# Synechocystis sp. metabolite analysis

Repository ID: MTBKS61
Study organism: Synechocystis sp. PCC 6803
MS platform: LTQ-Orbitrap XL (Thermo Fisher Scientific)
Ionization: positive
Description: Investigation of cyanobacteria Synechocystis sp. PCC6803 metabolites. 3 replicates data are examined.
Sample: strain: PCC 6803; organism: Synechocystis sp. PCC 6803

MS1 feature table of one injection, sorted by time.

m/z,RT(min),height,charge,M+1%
810.380,39.72,1.5e5,-,-
554.599,39.72,4.4e4,-,-
609.329,39.87,3.6e4,-,-
810.465,39.90,8.5e4,2,90
545.944,39.90,3.7e4,-,-
940.373,39.90,3.5e4,-,-
310.010,39.90,3.4e4,-,-
1197.255,39.90,3.3e4,-,-
1911.605,40.09,4.7e4,-,-
819.902,40.13,4.0e4,-,-
410.941,40.21,7.7e4,-,-
810.855,40.21,6.2e4,-,-
1283.644,40.26,3.3e4,-,-
1082.221,40.30,4.4e4,-,-
810.511,40.34,3.5e4,2,103
406.947,40.34,3.4e4,-,-
811.446,40.38,6.4e4,-,-
420.690,40.38,4.3e4,-,-
563.340,40.49,1.2e5,-,-
548.944,40.49,1.2e5,-,-
310.006,40.49,8.5e4,-,-
309.989,40.49,7.8e4,1,35
810.337,40.49,6.8e4,2,73
235.176,40.49,4.7e4,-,-
892.370,40.49,4.0e4,-,-
742.698,40.49,3.8e4,-,-
811.946,40.49,3.7e4,-,-
451.887,40.49,3.6e4,-,-
788.405,40.49,3.5e4,-,-
610.304,40.49,3.4e4,-,-
846.435,40.52,1.3e5,1,21
466.545,40.52,8.8e4,-,-
820.152,40.52,8.1e4,-,-
810.363,40.52,7.4e4,-,-
826.409,40.52,4.9e4,-,-
307.987,40.52,3.4e4,-,-
415.950,40.63,6.6e4,-,-
563.339,40.63,6.4e4,-,-
494.908,40.63,4.3e4,-,-
810.360,40.71,5.9e4,-,-
810.441,40.78,2.0e5,-,-
235.185,40.78,3.9e4,-,-
609.262,40.82,1.1e5,1,51
920.492,40.82,5.9e4,-,-
1088.881,40.82,3.5e4,-,-
810.383,40.85,1.4e5,-,-
819.902,40.85,4.6e4,-,-
1620.491,40.89,6.5e4,-,-
312.004,40.89,5.0e4,-,-
889.364,40.89,3.4e4,2,62
810.875,40.93,9.3e4,-,-
310.005,40.93,9.1e4,-,-
411.442,40.93,3.3e4,-,-
308.009,40.96,5.4e4,-,-
309.991,40.96,4.9e4,-,-
609.255,41.00,6.9e4,-,-
810.846,41.00,6.0e4,-,-
609.235,41.00,3.6e4,-,-
889.895,41.00,3.5e4,-,-
811.013,41.00,3.4e4,-,-
810.312,41.00,3.3e4,1,62
810.876,41.42,1.7e5,-,-
810.364,41.42,1.3e5,2,83
1912.107,41.42,1.3e5,-,-
1911.607,41.42,1.1e5,1,124
609.308,41.42,9.9e4,-,-
1119.726,41.42,9.6e4,-,-
920.492,41.42,7.4e4,-,-
803.403,41.42,7.3e4,-,-
551.853,41.42,7.2e4,-,-
609.262,41.42,7.0e4,-,-
1197.257,41.42,6.5e4,-,-
810.834,41.42,5.8e4,2,88
572.579,41.42,5.7e4,-,-
1123.747,41.42,5.7e4,-,-
746.386,41.42,5.4e4,-,-
940.372,41.42,4.9e4,-,-
1449.119,41.42,4.3e4,-,-
609.319,41.42,4.1e4,-,-
737.384,41.42,3.8e4,-,-
574.337,41.42,3.8e4,-,-
309.980,41.42,3.7e4,-,-
1211.576,41.42,3.6e4,-,-
1354.254,41.42,3.6e4,-,-
563.841,41.42,3.5e4,-,-
491.256,41.42,3.4e4,3,113
310.012,41.42,3.3e4,-,-
863.364,41.45,3.6e4,-,-
811.450,41.60,7.1e4,-,-
416.200,41.71,3.4e4,-,-
